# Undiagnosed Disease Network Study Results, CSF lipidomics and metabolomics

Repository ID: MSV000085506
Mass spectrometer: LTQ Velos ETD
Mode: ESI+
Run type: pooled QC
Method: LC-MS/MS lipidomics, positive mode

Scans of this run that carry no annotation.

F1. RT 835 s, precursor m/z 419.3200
71.073 5
127.075 50
141.150 5
149.043 25
261.045 7
275.108 100
289.176 7
293.178 22
401.263 12
419.314 22

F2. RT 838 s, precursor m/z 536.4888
133.044 5
239.153 41
273.231 4
378.690 5
379.343 100
518.556 5
519.480 40
536.495 5

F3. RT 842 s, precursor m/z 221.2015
125.088 8
147.161 8
151.171 5
162.092 5
177.150 12
179.230 26
185.156 5
193.202 24
203.149 100
204.127 16

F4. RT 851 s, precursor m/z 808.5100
152.007 10
153.011 1
219.175 5
220.178 3
241.157 5
242.160 3
370.174 17
371.178 16
372.180 5
588.342 4
589.345 13
590.347 9
808.515 100

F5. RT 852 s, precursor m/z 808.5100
241.249 1
242.209 1
370.151 8
371.172 6
372.153 2
588.402 8
589.383 19
590.354 12
808.508 100

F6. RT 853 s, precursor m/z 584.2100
237.080 100
238.080 33
239.076 53
311.098 5
313.096 5

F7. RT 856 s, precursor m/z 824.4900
184.094 4
386.302 7
387.198 6
388.222 5
455.909 5
537.514 5
604.443 16
605.411 59
606.441 100
607.529 6
624.120 8
664.666 5
674.998 5
695.149 6
714.358 6
738.189 6
738.839 5
739.487 18
748.278 6
755.277 5
764.623 13
765.632 22
766.393 16
767.626 17
768.508 16
780.010 4
785.947 7
788.470 6
806.062 8
806.910 24
807.692 30
815.765 4

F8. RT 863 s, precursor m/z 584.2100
237.080 100
238.081 30
239.076 52
311.098 5
313.097 6

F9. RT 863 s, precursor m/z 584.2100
237.018 15
238.027 5
239.064 11
535.079 100

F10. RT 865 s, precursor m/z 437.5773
101.060 100
193.233 6
301.363 11
303.136 5
305.227 4
320.058 5
320.695 11
323.135 10
325.023 4
335.150 5
337.309 5
349.374 6
353.149 5
369.683 7
375.169 7
377.226 24
378.241 6
379.268 18
391.475 6
392.311 5
393.282 4
395.314 5
401.468 14
419.338 64

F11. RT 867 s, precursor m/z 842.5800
481.481 4
543.413 7
580.515 6
593.115 4
603.264 5
604.390 7
610.867 6
615.562 6
616.550 38
654.433 9
692.991 5
712.562 11
713.455 5
714.291 7
724.529 5
741.072 7
757.269 10
758.255 12
765.683 7
779.343 5
781.131 6
782.316 12
783.558 100
789.721 5
791.210 5
794.076 6
796.802 16
798.460 13
799.286 10
801.296 5
804.346 6
806.765 5
807.489 8
824.349 27
825.343 6
842.586 72

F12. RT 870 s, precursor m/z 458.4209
156.113 2
174.153 16
325.324 26
325.946 1
440.428 3
441.301 2
458.427 100

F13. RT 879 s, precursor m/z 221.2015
111.050 6
113.079 5
136.156 7
137.144 6
151.164 6
159.200 9
161.210 13
163.138 13
165.166 8
175.164 19
177.158 16
179.176 26
193.119 12
203.185 100
204.198 19

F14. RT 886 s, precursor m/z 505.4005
275.062 8
287.325 9
292.908 8
299.108 6
313.196 8
320.964 9
322.803 7
330.369 6
347.272 7
375.314 10
385.239 7
393.469 8
399.361 7
416.277 6
417.354 10
421.075 11
423.112 14
431.306 10
433.370 7
443.395 11
445.161 34
446.301 22
447.258 38
448.183 12
459.254 9
461.113 14
464.409 7
469.361 9
470.272 9
474.326 13
476.430 12
481.228 16
487.307 100
488.285 59
496.824 55
497.507 25

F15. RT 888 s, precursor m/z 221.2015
113.075 5
125.092 8
147.018 5
161.031 19
163.183 22
176.906 5
179.141 17
193.113 9
203.246 100
204.078 26

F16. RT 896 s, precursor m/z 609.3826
195.220 7
283.128 9
307.093 11
321.312 8
323.164 9
325.340 12
335.238 8
347.295 10
363.379 14
419.230 74
437.226 10
463.335 14
475.337 92
479.347 21
495.377 11
509.163 8
519.341 7
521.359 10
524.998 7
527.428 8
533.554 9
535.369 18
548.793 21
549.505 40
550.794 17
551.419 29
553.375 18
565.259 11
573.379 14
577.238 13
582.062 7
590.513 12
591.470 100
592.561 26
593.614 9
597.017 7

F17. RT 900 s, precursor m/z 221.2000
113.036 10
123.154 4
125.161 13
133.112 6
135.177 4
151.174 7
161.192 15
162.083 9
163.086 15
165.161 11
177.152 11
179.136 24
193.235 23
203.172 100
204.241 17

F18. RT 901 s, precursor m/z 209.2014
124.158 13
135.154 13
149.099 42
151.150 7
153.186 7
163.191 13
167.056 29
181.126 5
191.103 100

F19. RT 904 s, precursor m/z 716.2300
149.045 7
221.084 4
223.065 10
225.043 5
237.080 54
266.999 6
281.052 19
285.010 14
299.062 13
341.018 40
355.070 100
359.029 28
371.102 12
429.090 27

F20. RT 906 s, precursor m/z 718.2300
297.036 5
355.083 5
356.056 6
357.087 7
371.118 11
372.167 6
373.095 12
429.096 13
430.115 14
431.074 37
445.140 10
446.136 9
447.165 31
653.161 13
667.162 5
668.255 19
669.173 100
683.238 46
700.536 8

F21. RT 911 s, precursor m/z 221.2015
109.050 8
123.088 7
135.169 4
136.167 5
137.166 10
161.172 35
161.999 5
163.104 18
165.091 16
175.128 20
177.169 9
179.209 25
185.228 4
193.138 16
203.123 100
204.249 10

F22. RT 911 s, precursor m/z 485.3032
116.156 22
123.042 63
164.922 24
181.084 100
183.063 37
195.099 66
209.079 44
223.093 40
237.110 59
239.125 54
256.264 78
286.310 28
301.127 28
325.163 40
328.830 28
329.172 45
347.146 28
353.192 80
401.168 29
411.220 34
425.180 49

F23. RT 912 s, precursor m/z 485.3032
123.058 7
195.086 15
235.042 8
239.122 10
251.098 8
255.233 8
256.246 7
279.195 12
295.209 11
297.232 8
309.083 8
325.177 12
353.125 15
355.156 24
359.305 22
367.221 11
369.165 10
371.216 13
397.204 20
401.116 7
403.019 12
411.226 16
413.145 8
424.185 11
425.133 61
426.466 16
427.275 24
439.330 9
441.201 13
442.123 8
443.166 9
449.201 8
453.304 12
466.388 33
467.285 100
468.375 34

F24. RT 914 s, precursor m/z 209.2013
137.162 5
139.180 20
149.146 44
153.122 10
163.175 8
166.201 6
167.135 38
182.237 41
191.141 100
192.217 15

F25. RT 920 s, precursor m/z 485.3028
183.080 7
195.136 7
196.966 7
253.133 9
267.101 11
281.138 8
295.287 10
297.180 13
310.889 11
325.247 7
327.269 13
337.034 7
353.107 26
355.207 25
359.279 15
363.291 7
367.249 16
369.139 11
371.203 7
375.320 8
397.269 15
403.030 8
411.285 27
425.206 68
426.318 8
427.141 39
429.460 7
439.129 15
441.194 12
443.180 15
449.282 15
466.374 21
467.318 100
468.346 26
475.955 7
476.840 10

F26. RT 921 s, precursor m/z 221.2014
111.136 4
125.144 6
133.150 8
136.128 16
145.135 7
149.188 7
161.019 19
162.102 21
163.184 20
164.114 6
175.187 28
179.162 14
193.153 8
203.150 100
204.156 31

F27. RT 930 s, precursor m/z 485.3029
180.978 15
193.111 11
195.110 11
239.067 21
251.241 10
255.159 28
268.991 12
281.176 10
283.100 13
295.201 18
297.114 24
309.074 12
311.171 13
339.308 11
353.246 52
355.199 36
359.340 27
371.225 11
381.293 13
385.161 10
397.215 34
398.183 13
411.175 23
423.411 12
425.237 65
426.309 17
427.185 36
441.039 14
449.134 14
450.279 20
453.511 13
466.292 34
467.263 100
468.291 41
476.023 34
477.121 15

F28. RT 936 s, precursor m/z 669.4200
209.181 6
283.263 7
293.272 7
309.168 12
311.227 7
323.123 8
333.165 6
357.097 10
367.152 10
377.225 6
381.104 10
409.393 8
437.401 6
439.442 10
469.240 6
481.281 9
483.280 13
509.343 11
519.188 9
537.280 25
539.485 20
553.223 9
581.442 19
584.018 16
587.082 8
593.278 10
595.316 11
606.326 11
609.344 54
611.413 100
613.353 8
621.387 10
625.369 17
626.417 8
651.280 65
652.282 28

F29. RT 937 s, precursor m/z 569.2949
401.107 19
457.170 100
513.233 15

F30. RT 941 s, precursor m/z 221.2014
113.122 6
133.140 4
135.177 6
147.134 4
149.197 6
157.194 5
161.170 17
163.120 30
164.091 9
165.108 10
175.117 23
179.205 21
189.102 7
193.217 8
203.152 100
204.238 15

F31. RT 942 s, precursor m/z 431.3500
151.100 5
163.134 8
164.175 7
165.123 59
166.116 35
167.074 100
175.117 4
177.070 6
181.172 7
191.141 9
193.113 7
203.093 6
205.115 12
206.120 9
207.100 26
209.083 6
217.122 5
219.163 5
220.157 5
221.141 14
235.146 7
277.249 4
291.218 7
319.145 5
375.330 5
385.353 4
395.389 4
402.393 14
403.397 30
413.387 64
431.346 40

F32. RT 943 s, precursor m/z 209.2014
113.102 5
121.142 7
135.134 14
149.141 52
151.059 17
163.181 10
167.170 38
177.132 6
181.163 5
182.234 58
191.144 100
192.218 22

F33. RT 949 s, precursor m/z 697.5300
146.982 10
514.460 100
638.452 92
697.526 15

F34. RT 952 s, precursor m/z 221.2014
125.143 10
136.122 5
147.170 12
161.088 30
177.165 11
179.176 20
193.142 14
203.199 100
204.124 19

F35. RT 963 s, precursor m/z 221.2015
121.100 8
123.110 6
133.119 6
149.955 5
151.126 5
161.153 33
163.183 17
175.140 26
179.214 8
193.197 17
203.102 100
204.213 24

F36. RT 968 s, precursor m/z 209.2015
100.137 14
127.062 5
138.139 4
149.056 44
153.101 14
167.124 28
182.202 47
191.130 100
192.229 13

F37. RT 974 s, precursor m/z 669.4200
523.447 4
537.244 4
567.940 4
571.544 9
581.464 5
593.494 6
611.312 100
625.290 4
651.321 11

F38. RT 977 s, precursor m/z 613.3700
444.181 7
445.184 10
499.242 5
500.244 48
501.247 100
556.306 5
557.309 26

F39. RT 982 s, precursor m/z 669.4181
179.194 5
268.189 5
302.991 5
326.301 4
332.220 6
367.263 6
379.388 5
381.109 4
401.228 8
407.170 4
411.412 4
413.345 6
423.260 12
425.344 12
429.407 7
537.183 9
539.249 4
563.382 5
569.354 4
583.405 4
584.251 5
594.369 4
595.279 5
608.295 6
609.287 15
611.444 100
612.141 8
625.500 4
637.588 8
639.649 10
651.584 27
661.203 10

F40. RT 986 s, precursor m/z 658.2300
163.061 6
237.080 100
238.081 32
239.077 42
311.099 6
313.096 5
